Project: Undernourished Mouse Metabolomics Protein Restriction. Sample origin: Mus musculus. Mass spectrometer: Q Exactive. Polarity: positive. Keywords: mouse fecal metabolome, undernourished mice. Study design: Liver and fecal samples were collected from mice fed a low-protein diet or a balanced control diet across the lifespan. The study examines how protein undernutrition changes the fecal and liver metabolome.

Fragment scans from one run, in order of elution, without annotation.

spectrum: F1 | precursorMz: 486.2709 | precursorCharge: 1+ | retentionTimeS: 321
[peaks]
83.0873,28;
85.0304,60;
96.0829,58;
108.0831,100;
120.0832,45;
122.0990,48;
124.0786,50;
126.0939,22;
134.0630,74;
138.0940,47;
150.0946,49;
152.0739,592;
166.0896,87;
168.1055,225;
180.1057,999;
194.0854,429;
293.1920,146;
305.1921,156
END

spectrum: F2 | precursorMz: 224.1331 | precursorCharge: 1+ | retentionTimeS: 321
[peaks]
53.0400,21;
58.0666,129;
60.0822,95;
77.0401,31;
79.0559,225;
91.0562,191;
93.0719,664;
95.0511,45;
103.0563,21;
105.0470,29;
113.9662,34;
119.0517,71;
121.0674,249;
155.9780,32;
159.9725,21;
165.0582,367;
200.9766,26;
224.1328,999
END

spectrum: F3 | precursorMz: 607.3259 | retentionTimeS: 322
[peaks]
96.0828,27;
120.0835,55;
121.0912,25;
122.0626,26;
124.0784,199;
136.0789,20;
138.0945,77;
164.0741,57;
180.1058,999;
287.1437,34;
301.1624,16;
303.1423,28;
303.1765,404;
359.1681,30;
426.0084,18;
482.2372,70;
524.4380,18;
559.9963,19
END

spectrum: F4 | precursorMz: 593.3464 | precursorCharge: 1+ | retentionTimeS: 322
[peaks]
83.0874,45;
136.0787,119;
164.0742,94;
180.1058,44;
211.1275,135;
212.1353,77;
225.1435,101;
269.1350,41;
270.1414,58;
271.1492,89;
283.1503,43;
285.1657,352;
343.1722,496;
344.1798,999;
345.1829,33;
468.2594,133;
469.2673,95;
593.3453,923
END

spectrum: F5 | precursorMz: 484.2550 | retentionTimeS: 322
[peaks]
81.0716,45;
108.0828,44;
110.0624,101;
152.0739,200;
166.0897,140;
180.1059,200;
194.0855,42;
198.1194,35;
211.1276,36;
253.1383,44;
258.1417,34;
271.1508,151;
299.1456,49;
303.1770,105;
331.1717,295;
359.1674,999;
413.3146,33;
484.2532,36
END

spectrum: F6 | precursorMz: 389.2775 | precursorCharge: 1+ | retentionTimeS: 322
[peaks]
79.0559,159;
81.0714,185;
93.0718,120;
95.0876,331;
105.0722,130;
107.0878,373;
119.0880,218;
131.0884,126;
133.1042,145;
145.1047,165;
157.1052,179;
159.1194,127;
185.1360,132;
211.1529,194;
335.2433,161;
353.2543,564;
371.2661,999;
389.2788,150
END

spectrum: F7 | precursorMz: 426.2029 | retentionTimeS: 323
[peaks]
55.0557,126;
67.0557,94;
81.0716,85;
97.1033,78;
107.0879,70;
109.1035,101;
126.0246,121;
137.0992,104;
149.0989,75;
165.0945,999;
177.0952,71;
189.0946,94;
203.1109,228;
208.0688,79;
283.1748,108;
301.1860,262;
372.2706,67;
426.2036,284
END

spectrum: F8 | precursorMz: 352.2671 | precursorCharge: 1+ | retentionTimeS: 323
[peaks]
55.0557,117;
69.0713,153;
81.0715,64;
83.0874,205;
91.0562,74;
122.0993,730;
126.0248,293;
126.0941,147;
164.1104,152;
182.1217,999;
247.1857,184;
249.9369,71;
274.0973,105;
289.1955,89;
307.2076,611
END

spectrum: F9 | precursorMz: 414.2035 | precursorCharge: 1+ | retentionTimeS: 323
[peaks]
55.0556,21;
67.0557,21;
69.0714,57;
81.0714,44;
95.0875,79;
105.0720,28;
123.0831,93;
123.1193,38;
126.0247,296;
139.1147,23;
151.0786,999;
177.0951,26;
191.1107,169;
264.1328,54;
271.1750,77;
276.1318,39;
289.1862,106;
414.2010,42
END

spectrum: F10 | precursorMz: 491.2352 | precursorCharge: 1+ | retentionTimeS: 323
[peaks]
67.0557,60;
69.0714,48;
70.0303,63;
79.0559,66;
81.0716,85;
88.0412,999;
91.0561,79;
93.0718,49;
95.0877,50;
105.0722,102;
107.0877,35;
119.0881,88;
120.0141,64;
133.1041,50;
154.0020,42;
189.1679,54;
402.1851,294;
491.2345,211
END

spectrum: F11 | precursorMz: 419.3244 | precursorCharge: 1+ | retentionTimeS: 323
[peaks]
57.0714,537;
71.0871,999;
81.0717,50;
85.1029,549;
97.0299,42;
111.0829,46;
121.0306,48;
126.8372,40;
127.1508,75;
129.8441,36;
149.0266,998;
250.9216,50
END

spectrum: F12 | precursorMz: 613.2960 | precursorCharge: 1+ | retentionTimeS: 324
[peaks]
107.0878,110;
126.0246,662;
145.1043,101;
157.1045,116;
159.1203,135;
180.1057,119;
185.1364,103;
199.1527,131;
208.0685,138;
209.1368,216;
213.1680,118;
227.1481,186;
319.2484,195;
337.2592,340;
462.2769,999;
480.2879,594;
498.2985,437;
516.3101,172
END

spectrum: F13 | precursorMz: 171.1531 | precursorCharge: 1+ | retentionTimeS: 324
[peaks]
55.0556,204;
72.0460,999;
75.0745,34;
83.0872,308;
89.0728,929;
93.0719,33;
100.1141,48;
111.0829,65;
113.0618,47;
130.9697,44;
148.9800,88;
171.1528,931
END

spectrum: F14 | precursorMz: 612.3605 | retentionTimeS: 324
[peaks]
120.0835,44;
124.0785,78;
126.0246,141;
138.0943,69;
157.1046,33;
159.1202,36;
180.1057,999;
181.1092,247;
209.1377,44;
303.1765,148;
304.1793,83;
305.1934,52;
319.2482,32;
337.2603,57;
462.2776,153;
480.2879,87;
498.2991,72;
516.3080,33
END

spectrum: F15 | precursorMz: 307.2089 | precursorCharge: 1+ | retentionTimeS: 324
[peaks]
55.0192,21;
55.0556,89;
83.0873,128;
105.0721,27;
108.0830,31;
109.0910,25;
110.0984,15;
119.0882,22;
122.0990,839;
123.1072,12;
126.0942,90;
136.1153,26;
164.1105,140;
165.0948,16;
182.1215,999;
247.1853,172;
289.1964,31;
307.2080,180
END

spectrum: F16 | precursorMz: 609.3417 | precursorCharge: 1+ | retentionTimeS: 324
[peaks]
96.0827,27;
110.0988,12;
120.0833,47;
121.0912,28;
124.0783,231;
134.0990,14;
136.0785,35;
136.1150,24;
138.0943,67;
162.0947,13;
164.0740,81;
166.0898,13;
180.1057,999;
182.0847,28;
287.1445,41;
303.1766,429;
317.1565,23;
484.2542,95
END

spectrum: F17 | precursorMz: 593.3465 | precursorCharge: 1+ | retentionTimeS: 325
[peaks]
121.0910,53;
136.0786,143;
164.0741,147;
180.1058,79;
211.1274,149;
212.1353,97;
225.1434,112;
269.1341,45;
270.1413,76;
271.1500,94;
283.1498,49;
285.1657,357;
303.1758,39;
343.1722,486;
344.1798,999;
468.2585,142;
469.2660,97;
593.3456,894
END

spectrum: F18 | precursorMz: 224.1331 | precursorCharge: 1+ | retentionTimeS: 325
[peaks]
58.0666,144;
60.0823,90;
77.0401,24;
79.0559,202;
91.0562,162;
93.0719,702;
95.0512,30;
103.0561,25;
113.9663,45;
119.0517,61;
121.0675,238;
141.9614,26;
155.9780,34;
159.9728,25;
165.0582,404;
177.9610,25;
200.9767,31;
224.1329,999
END

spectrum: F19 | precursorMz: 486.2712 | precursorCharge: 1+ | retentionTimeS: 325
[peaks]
83.0873,51;
85.0302,73;
96.0828,61;
107.0879,34;
108.0830,133;
122.0989,59;
124.0782,66;
134.0630,93;
138.0945,45;
150.0948,60;
152.0739,734;
166.0905,92;
168.1056,247;
180.1057,999;
194.0853,444;
275.1806,38;
293.1920,162;
305.1920,165
END

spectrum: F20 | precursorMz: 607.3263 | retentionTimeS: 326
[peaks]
66.9111,26;
77.1085,21;
79.0704,23;
120.0838,43;
124.0782,202;
136.0786,25;
138.0944,46;
164.0743,73;
180.1059,999;
222.1284,25;
301.1590,28;
303.1764,436;
304.1821,31;
315.1409,34;
359.1670,48;
482.2416,63;
520.1680,25;
589.3082,28
END

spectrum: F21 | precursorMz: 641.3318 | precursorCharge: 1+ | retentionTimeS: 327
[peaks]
84.0462,208;
106.0674,231;
108.0830,327;
112.0417,734;
124.0783,258;
148.0789,564;
150.0946,256;
162.0950,309;
166.0898,999;
180.1059,287;
273.1653,196;
287.1086,235;
305.1198,458;
412.1957,278;
430.2065,722;
432.2213,257;
498.2343,197;
641.3317,355
END

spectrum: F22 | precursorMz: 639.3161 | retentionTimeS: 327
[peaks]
84.0462,161;
106.0674,174;
112.0417,519;
124.0783,320;
148.0790,683;
164.0742,115;
166.0900,999;
180.1051,124;
210.1165,165;
273.1654,216;
287.1087,169;
287.1436,111;
305.1198,555;
412.1968,337;
430.2050,805;
462.2757,134;
484.2151,122;
639.3145,192
END

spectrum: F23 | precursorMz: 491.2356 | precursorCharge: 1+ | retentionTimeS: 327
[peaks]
67.0558,47;
70.0301,78;
74.0074,46;
79.0558,85;
81.0717,77;
88.0412,999;
91.0562,79;
93.0717,54;
95.0876,46;
105.0722,93;
107.0879,45;
119.0881,90;
120.0138,64;
131.0883,38;
133.1034,38;
189.1682,50;
402.1848,292;
491.2358,211
END

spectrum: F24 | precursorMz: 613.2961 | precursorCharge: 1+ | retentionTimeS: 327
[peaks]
105.0724,106;
107.0879,104;
126.0247,679;
157.1047,126;
159.1205,123;
180.1059,350;
181.1090,123;
199.1526,130;
208.0684,122;
209.1370,233;
213.1681,127;
227.1481,162;
319.2489,204;
337.2596,313;
462.2771,999;
480.2880,557;
498.2996,420;
516.3109,180
END

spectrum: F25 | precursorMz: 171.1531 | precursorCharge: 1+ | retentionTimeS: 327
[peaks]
55.0556,240;
67.0554,29;
72.0460,971;
79.0569,34;
83.0873,357;
89.0728,814;
100.1140,65;
171.1529,999
END

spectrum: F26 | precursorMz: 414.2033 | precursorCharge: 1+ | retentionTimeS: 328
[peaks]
67.0557,48;
69.0711,49;
81.0717,62;
95.0876,67;
111.1189,33;
123.0830,114;
123.1199,53;
126.0247,271;
148.0750,25;
151.0787,999;
177.0949,42;
183.1216,29;
191.1109,140;
264.1319,41;
271.1751,56;
276.1327,34;
289.1860,103;
414.2037,46
END

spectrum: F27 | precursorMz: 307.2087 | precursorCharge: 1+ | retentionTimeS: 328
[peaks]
55.0193,22;
55.0557,84;
81.0718,12;
83.0873,139;
105.0722,38;
108.0831,25;
109.0908,20;
119.0882,25;
122.0991,783;
126.0940,80;
136.1155,23;
147.0474,18;
164.1107,133;
165.0940,16;
182.1216,999;
247.1862,172;
289.1954,39;
307.2083,217
END

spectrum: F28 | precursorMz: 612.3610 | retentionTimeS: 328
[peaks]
55.0557,22;
83.0872,33;
120.0831,37;
121.0920,29;
124.0783,63;
126.0245,37;
126.0942,21;
138.0944,62;
164.0737,32;
180.1057,999;
181.1092,227;
303.1766,123;
304.1803,51;
305.1926,45;
306.1953,19;
462.2766,32;
480.2875,26;
486.2688,19
END

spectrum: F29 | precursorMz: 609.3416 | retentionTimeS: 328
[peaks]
120.0833,53;
121.0917,21;
124.0784,211;
136.0790,35;
136.1153,21;
138.0940,71;
164.0742,78;
166.0899,22;
180.1058,999;
182.0851,31;
287.1452,42;
299.1444,23;
303.1765,382;
359.1683,24;
466.2447,51;
484.2540,113;
591.3290,35;
609.3403,24
END

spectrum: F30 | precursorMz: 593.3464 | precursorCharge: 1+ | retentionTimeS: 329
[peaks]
83.0872,41;
136.0787,129;
164.0742,133;
180.1053,76;
211.1274,150;
212.1353,99;
225.1431,118;
269.1343,40;
270.1417,83;
271.1495,106;
283.1506,64;
285.1657,379;
301.1605,44;
343.1722,518;
344.1799,999;
468.2599,136;
469.2670,91;
593.3455,918
END

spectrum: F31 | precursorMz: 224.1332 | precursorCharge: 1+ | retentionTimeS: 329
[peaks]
58.0667,175;
60.0823,83;
77.0402,28;
79.0559,241;
91.0562,189;
93.0719,707;
95.0511,51;
103.0564,33;
105.0467,40;
113.9663,43;
119.0516,55;
121.0675,251;
141.9618,22;
155.9781,38;
159.9721,30;
165.0584,390;
200.9758,24;
224.1329,999
END

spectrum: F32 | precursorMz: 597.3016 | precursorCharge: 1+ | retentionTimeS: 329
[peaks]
81.0716,93;
93.0719,88;
95.0875,82;
105.0721,64;
107.0879,85;
109.1035,67;
119.0881,68;
126.0247,403;
133.1039,79;
135.1197,59;
145.1040,57;
147.1202,66;
159.1204,63;
161.1358,67;
201.1680,107;
215.1845,79;
464.2925,999;
482.3034,178
END

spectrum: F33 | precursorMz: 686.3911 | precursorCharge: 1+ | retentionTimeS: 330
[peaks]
56.0509,160;
84.0461,264;
108.0831,373;
112.0417,864;
124.0784,147;
148.0785,387;
150.0947,370;
166.0898,561;
180.1059,138;
231.1532,135;
273.1647,125;
275.1810,147;
287.1090,139;
305.1225,267;
412.1938,165;
430.2075,372;
432.2194,260;
641.3302,999
END

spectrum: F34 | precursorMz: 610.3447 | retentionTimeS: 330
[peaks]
120.0833,47;
124.0783,216;
136.1149,34;
138.0941,106;
139.0974,33;
164.0742,86;
180.1059,999;
181.1096,238;
182.0843,33;
287.1454,34;
303.1768,266;
304.1807,169;
395.8973,37;
467.2486,62;
484.2524,69;
485.2598,70;
551.3689,35;
592.3358,45
END

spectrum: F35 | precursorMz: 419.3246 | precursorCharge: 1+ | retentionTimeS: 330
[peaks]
57.0714,510;
58.0560,36;
71.0870,999;
85.1030,545;
95.0879,45;
127.1510,68;
146.1835,43;
149.0265,909;
158.1876,45;
277.3033,44
END

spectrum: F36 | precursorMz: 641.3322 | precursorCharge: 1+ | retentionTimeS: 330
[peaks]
84.0462,299;
106.0674,204;
108.0831,482;
112.0417,999;
124.0784,281;
148.0788,464;
150.0947,520;
162.0949,257;
166.0898,863;
180.1057,451;
273.1647,168;
275.1811,164;
287.1086,206;
305.1200,426;
412.1953,238;
430.2061,594;
432.2219,472;
641.3325,368
END

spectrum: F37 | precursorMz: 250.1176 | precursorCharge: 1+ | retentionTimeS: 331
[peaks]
69.0714,238;
134.0490,201;
135.0328,11;
140.0310,16;
152.0598,24;
165.0264,104;
167.0290,17;
182.0534,999;
194.0537,146;
250.1173,637
END

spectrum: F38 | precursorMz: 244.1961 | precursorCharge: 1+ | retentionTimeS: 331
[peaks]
55.0557,95;
57.0714,51;
67.0558,54;
69.0714,95;
71.0871,35;
81.0716,140;
83.0874,148;
93.0722,73;
95.0877,120;
97.0668,44;
97.1034,83;
107.0878,95;
111.0829,41;
121.1038,74;
163.1516,122;
173.1362,30;
180.1785,175;
226.1849,999
END

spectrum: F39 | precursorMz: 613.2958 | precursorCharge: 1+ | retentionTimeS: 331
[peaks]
81.0715,100;
126.0247,752;
145.1044,107;
157.1046,128;
159.1202,105;
180.1058,251;
185.1365,97;
199.1525,144;
208.0682,122;
209.1368,228;
213.1678,112;
227.1483,148;
319.2487,212;
337.2596,356;
462.2767,999;
480.2879,589;
498.2987,401;
516.3099,179
END

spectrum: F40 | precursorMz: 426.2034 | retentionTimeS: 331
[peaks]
67.0558,56;
91.0561,60;
93.0722,76;
95.0877,61;
107.0880,66;
109.1038,82;
121.1037,61;
126.0247,122;
137.0991,134;
149.0992,85;
165.0946,999;
177.0945,80;
189.0943,69;
203.1109,257;
208.0681,60;
283.1750,96;
301.1864,313;
426.2028,272
END

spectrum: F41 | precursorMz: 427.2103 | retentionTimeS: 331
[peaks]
81.0715,46;
93.0717,48;
109.1036,62;
121.0671,53;
126.0249,158;
136.0913,54;
137.0990,116;
149.0992,63;
164.0870,144;
165.0946,999;
166.0981,107;
176.0868,45;
189.0946,44;
203.1107,93;
205.1269,58;
301.1861,61;
302.1917,147;
427.2105,638
END

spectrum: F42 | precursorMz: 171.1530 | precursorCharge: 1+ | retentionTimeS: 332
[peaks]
55.0557,189;
72.0460,999;
83.0873,277;
89.0728,854;
100.1134,34;
119.1372,30;
122.0033,30;
125.9641,43;
148.9801,73;
151.1585,30;
171.1527,854
END

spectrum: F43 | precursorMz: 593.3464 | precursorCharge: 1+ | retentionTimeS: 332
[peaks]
121.0911,45;
136.0787,120;
164.0741,117;
180.1060,122;
211.1274,142;
212.1352,76;
225.1434,102;
270.1414,58;
271.1497,87;
283.1503,60;
285.1657,320;
301.1603,61;
343.1722,518;
344.1797,999;
345.1815,44;
468.2587,147;
469.2663,81;
593.3453,836
END

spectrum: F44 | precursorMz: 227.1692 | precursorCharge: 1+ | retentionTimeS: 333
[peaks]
57.0714,173;
68.9986,23;
69.0713,25;
81.0716,15;
83.0871,14;
107.0877,17;
109.0671,18;
111.0829,15;
119.9781,14;
121.1037,14;
123.0831,22;
125.0624,13;
125.0989,39;
135.0832,21;
153.0944,111;
181.1632,19;
209.1580,999;
227.1680,64
END

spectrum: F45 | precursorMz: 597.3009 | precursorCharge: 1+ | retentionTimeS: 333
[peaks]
81.0717,82;
93.0720,78;
95.0874,102;
105.0721,70;
107.0878,95;
119.0884,77;
121.1040,61;
126.0247,407;
133.1043,77;
135.1197,61;
147.1201,70;
161.1358,69;
201.1682,115;
208.0681,94;
215.1844,81;
339.2751,71;
464.2928,999;
482.3031,153
END

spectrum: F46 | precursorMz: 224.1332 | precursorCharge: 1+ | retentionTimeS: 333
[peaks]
58.0665,155;
60.0822,80;
77.0402,20;
79.0559,259;
91.0562,199;
93.0719,700;
95.0511,48;
103.0564,29;
105.0469,42;
113.9661,38;
119.0516,75;
121.0675,223;
141.9619,28;
155.9775,29;
159.9725,32;
165.0583,374;
200.9765,28;
224.1328,999
END

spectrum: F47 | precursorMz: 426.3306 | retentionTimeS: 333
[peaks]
81.0716,137;
93.0721,156;
105.0724,142;
107.0878,184;
109.1034,130;
119.0882,138;
121.1039,125;
133.1042,179;
137.0992,139;
145.1043,125;
147.1200,134;
159.1204,128;
165.0947,999;
203.1107,205;
283.1742,135;
301.1863,242;
355.2705,391;
373.2811,799
END

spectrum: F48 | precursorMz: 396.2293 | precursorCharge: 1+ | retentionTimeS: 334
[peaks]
67.0558,75;
81.0717,60;
93.0717,47;
95.0874,182;
108.0501,589;
112.0782,61;
117.8488,43;
120.0828,48;
123.0835,71;
151.0786,999;
182.1579,279;
191.1103,152;
194.1573,107;
246.1569,276;
272.1316,79;
273.1354,62;
332.2286,525;
396.2298,251
END

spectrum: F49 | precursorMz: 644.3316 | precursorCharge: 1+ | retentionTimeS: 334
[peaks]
55.0557,32;
83.0872,42;
120.0834,103;
124.0784,38;
126.0941,44;
132.0837,52;
134.0994,39;
138.0943,73;
148.0788,205;
162.0948,999;
166.0898,74;
180.1057,458;
188.0747,35;
206.0855,529;
224.0963,40;
501.2337,59;
519.2446,261;
644.3309,249
END

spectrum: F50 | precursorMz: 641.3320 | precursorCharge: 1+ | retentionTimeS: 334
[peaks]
84.0462,293;
108.0831,595;
112.0417,999;
124.0782,377;
148.0789,249;
150.0946,540;
162.0948,460;
166.0898,522;
180.1057,815;
206.0856,263;
210.1166,165;
216.1063,187;
303.1762,295;
305.1197,261;
308.1202,192;
430.2063,339;
432.2214,379;
641.3320,231
END

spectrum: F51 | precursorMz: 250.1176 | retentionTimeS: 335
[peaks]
58.0320,12;
59.0622,13;
69.0714,237;
78.1018,14;
82.0415,14;
104.9114,18;
134.0490,208;
152.0603,27;
165.0265,69;
182.0535,999;
194.0536,115;
250.1173,665
END

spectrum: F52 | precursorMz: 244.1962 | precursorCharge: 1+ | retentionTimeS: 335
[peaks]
55.0557,88;
57.0714,56;
67.0558,51;
69.0714,92;
79.0560,34;
81.0716,145;
83.0873,168;
93.0719,77;
95.0878,116;
97.0669,35;
97.1033,87;
107.0879,88;
109.1034,33;
121.1037,71;
163.1517,98;
180.1784,212;
181.1624,51;
226.1849,999
END

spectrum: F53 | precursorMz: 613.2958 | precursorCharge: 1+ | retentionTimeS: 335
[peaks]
81.0717,91;
95.0875,90;
105.0721,114;
107.0879,96;
126.0247,663;
157.1045,104;
159.1204,133;
180.1059,197;
199.1525,120;
208.0685,132;
209.1370,251;
227.1481,174;
319.2491,207;
337.2596,365;
462.2771,999;
480.2881,603;
498.2989,410;
516.3105,152
END

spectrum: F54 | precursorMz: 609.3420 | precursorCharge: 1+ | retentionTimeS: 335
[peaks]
55.0557,47;
83.0872,65;
106.0670,102;
108.0831,371;
124.0783,59;
126.0939,55;
148.0789,538;
150.0946,341;
166.0900,999;
168.1056,590;
180.1058,332;
245.1327,48;
275.1811,51;
291.1763,390;
293.1921,399;
305.1562,70;
466.2420,67;
591.3326,48
END

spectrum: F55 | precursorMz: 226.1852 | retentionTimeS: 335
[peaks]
55.0557,309;
57.0713,154;
69.0714,161;
81.0716,223;
83.0872,343;
93.0719,173;
95.0875,275;
97.1035,163;
107.0877,185;
114.9588,219;
115.9665,223;
116.9746,436;
117.9823,693;
143.9621,166;
161.9728,473;
163.1520,216;
180.1784,467;
226.1842,999
END

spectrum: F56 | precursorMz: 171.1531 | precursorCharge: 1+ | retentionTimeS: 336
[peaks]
55.0557,221;
72.0459,922;
83.0872,211;
89.0728,848;
100.1142,63;
118.8727,37;
125.0988,40;
171.1528,999
END

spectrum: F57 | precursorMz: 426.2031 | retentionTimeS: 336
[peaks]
67.0558,145;
81.0716,113;
93.0720,120;
105.0720,97;
119.0881,164;
121.1033,106;
126.0246,95;
137.0989,123;
149.0995,135;
159.1203,93;
165.0948,999;
177.0945,137;
203.1104,263;
283.1748,104;
301.1869,244;
355.2705,247;
373.2812,644;
426.2060,217
END

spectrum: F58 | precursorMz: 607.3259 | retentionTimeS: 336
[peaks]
106.0673,79;
120.0832,30;
124.0780,112;
136.1153,61;
138.0944,35;
148.0789,463;
164.0742,23;
166.0898,999;
180.1059,389;
245.1333,30;
259.1858,27;
273.1657,61;
291.1765,411;
301.1613,26;
303.1767,130;
305.1569,80;
346.1970,21;
359.1717,22
END

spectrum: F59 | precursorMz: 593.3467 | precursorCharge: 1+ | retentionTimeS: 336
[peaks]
83.0871,43;
121.0911,37;
136.0786,114;
164.0741,122;
180.1056,89;
211.1275,159;
212.1352,102;
225.1433,109;
269.1333,53;
270.1413,83;
271.1498,95;
283.1501,54;
285.1658,376;
343.1723,527;
344.1800,999;
468.2592,157;
469.2669,96;
593.3457,805
END

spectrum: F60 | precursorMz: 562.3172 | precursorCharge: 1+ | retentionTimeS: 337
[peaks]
67.0557,62;
79.0560,69;
81.0715,129;
93.0720,89;
95.0876,181;
105.0721,69;
107.0880,90;
119.0882,97;
133.1040,80;
145.1042,120;
157.1044,102;
159.1204,117;
197.1372,66;
225.1686,85;
393.2868,119;
411.2976,288;
429.3088,999;
482.3572,999
END

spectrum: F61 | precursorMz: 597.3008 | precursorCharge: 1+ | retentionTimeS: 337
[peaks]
81.0717,69;
93.0721,73;
95.0875,86;
105.0720,65;
107.0882,79;
119.0881,65;
126.0247,397;
133.1041,56;
147.1197,72;
149.1357,65;
161.1363,75;
201.1680,106;
208.0683,67;
215.1844,93;
321.2638,66;
339.2744,78;
464.2926,999;
482.3040,199
END

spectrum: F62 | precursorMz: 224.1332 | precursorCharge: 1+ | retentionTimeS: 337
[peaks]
53.0401,17;
58.0666,158;
60.0823,91;
77.0401,29;
79.0559,200;
79.9264,15;
91.0562,198;
93.0719,676;
95.0512,46;
105.0468,36;
113.9656,31;
119.0520,67;
121.0674,235;
155.9780,41;
165.0583,336;
177.9604,27;
200.9762,27;
224.1328,999
END

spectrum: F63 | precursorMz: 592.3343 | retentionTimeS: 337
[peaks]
136.0787,240;
137.0820,50;
164.0743,251;
165.0774,49;
180.1054,110;
211.1272,123;
225.1431,104;
226.1461,42;
269.1347,43;
284.1552,35;
285.1641,41;
299.1455,43;
343.1722,999;
344.1759,696;
466.2413,59;
467.2476,109;
468.2556,55;
592.3331,456
END

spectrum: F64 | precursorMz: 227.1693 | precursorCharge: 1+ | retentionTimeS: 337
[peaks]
57.0713,202;
68.9986,19;
69.0713,15;
83.0507,13;
83.0874,12;
93.0719,15;
107.0878,20;
111.0829,16;
123.0830,27;
125.0619,13;
125.0989,56;
135.0830,18;
153.0946,100;
167.1101,16;
169.0897,14;
181.1628,14;
209.1580,999;
227.1681,61
END

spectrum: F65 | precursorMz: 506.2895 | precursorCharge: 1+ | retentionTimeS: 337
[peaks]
81.0716,97;
93.0720,70;
95.0875,138;
105.0722,153;
107.0880,143;
109.1036,84;
119.0881,143;
121.1037,81;
131.0885,66;
133.1042,130;
145.1041,133;
147.1201,85;
157.1041,75;
159.1206,136;
199.1527,73;
213.1680,125;
355.2705,999;
373.2812,837
END

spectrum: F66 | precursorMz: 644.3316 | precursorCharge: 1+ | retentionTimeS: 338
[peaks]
83.0872,65;
120.0834,108;
124.0783,83;
126.0943,53;
138.0942,80;
148.0788,246;
162.0948,999;
166.0896,103;
180.1057,767;
181.1094,101;
206.0856,495;
216.1069,74;
262.1128,65;
280.1233,59;
419.2247,64;
501.2362,57;
519.2445,202;
644.3309,281
END

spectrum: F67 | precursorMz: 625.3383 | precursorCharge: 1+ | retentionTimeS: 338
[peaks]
55.0556,144;
83.0872,157;
148.0790,250;
150.0949,151;
162.0947,183;
166.0898,903;
180.1055,137;
182.0850,134;
214.1142,159;
215.1227,135;
216.1065,152;
216.1294,183;
317.1562,165;
335.1668,175;
340.2088,276;
500.2456,138;
607.3236,289;
625.3359,999
END

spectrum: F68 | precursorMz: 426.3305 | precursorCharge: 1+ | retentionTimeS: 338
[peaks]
81.0716,189;
93.0718,169;
105.0720,149;
107.0880,158;
109.1034,131;
119.0878,122;
133.1039,137;
145.1045,183;
147.1203,133;
149.0989,108;
159.1202,122;
165.0946,676;
203.1112,147;
301.1870,207;
354.2563,132;
355.2702,441;
372.2679,107;
373.2809,999
END

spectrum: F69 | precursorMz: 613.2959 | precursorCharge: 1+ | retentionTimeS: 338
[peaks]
105.0722,101;
126.0247,680;
145.1045,112;
157.1047,115;
159.1204,125;
180.1058,184;
185.1363,99;
199.1523,143;
208.0683,119;
209.1369,230;
213.1681,115;
227.1477,166;
319.2488,191;
337.2594,315;
462.2768,999;
480.2876,627;
498.2987,408;
516.3098,152
END

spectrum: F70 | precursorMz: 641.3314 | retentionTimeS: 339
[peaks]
124.0785,252;
126.0247,120;
150.0950,99;
162.0949,456;
166.0901,181;
180.1057,999;
206.0853,260;
216.1053,145;
229.1386,95;
271.1485,95;
303.1775,421;
308.1195,243;
398.2164,181;
429.1736,107;
462.2756,159;
498.2330,172;
516.2455,255;
623.3153,122
END

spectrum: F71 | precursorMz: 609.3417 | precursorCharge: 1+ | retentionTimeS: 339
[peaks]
83.0873,57;
106.0672,118;
108.0831,350;
126.0941,55;
148.0789,541;
150.0946,342;
166.0899,999;
168.1055,500;
180.1059,121;
273.1655,84;
275.1819,68;
291.1763,400;
293.1922,498;
359.1684,52;
466.2420,50;
484.2525,48;
591.3274,53;
609.3371,51
END

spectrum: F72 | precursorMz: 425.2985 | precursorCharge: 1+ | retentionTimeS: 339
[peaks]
55.0556,63;
81.0717,129;
93.0721,106;
95.0877,116;
105.0719,120;
107.0877,78;
119.0882,77;
131.0888,65;
133.1043,94;
143.0886,62;
145.1044,136;
157.1045,136;
183.1204,99;
197.1377,65;
299.2068,73;
335.2443,118;
353.2543,999;
371.2653,645
END

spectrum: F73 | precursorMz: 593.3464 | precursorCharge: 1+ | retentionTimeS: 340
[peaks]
83.0873,35;
136.0787,135;
164.0741,149;
180.1055,96;
211.1275,150;
212.1349,89;
225.1434,127;
269.1339,49;
270.1415,72;
271.1493,117;
283.1495,49;
285.1657,365;
343.1721,524;
344.1797,999;
345.1810,65;
468.2585,142;
469.2669,107;
593.3452,941
END

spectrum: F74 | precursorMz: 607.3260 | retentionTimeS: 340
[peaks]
106.0674,95;
120.0834,60;
124.0784,225;
136.1151,89;
138.0944,101;
148.0788,329;
166.0899,703;
180.1057,999;
245.1330,88;
257.1332,58;
273.1651,38;
287.1458,95;
291.1759,246;
301.1606,58;
303.1423,45;
303.1766,428;
305.1564,225;
359.1671,44
END
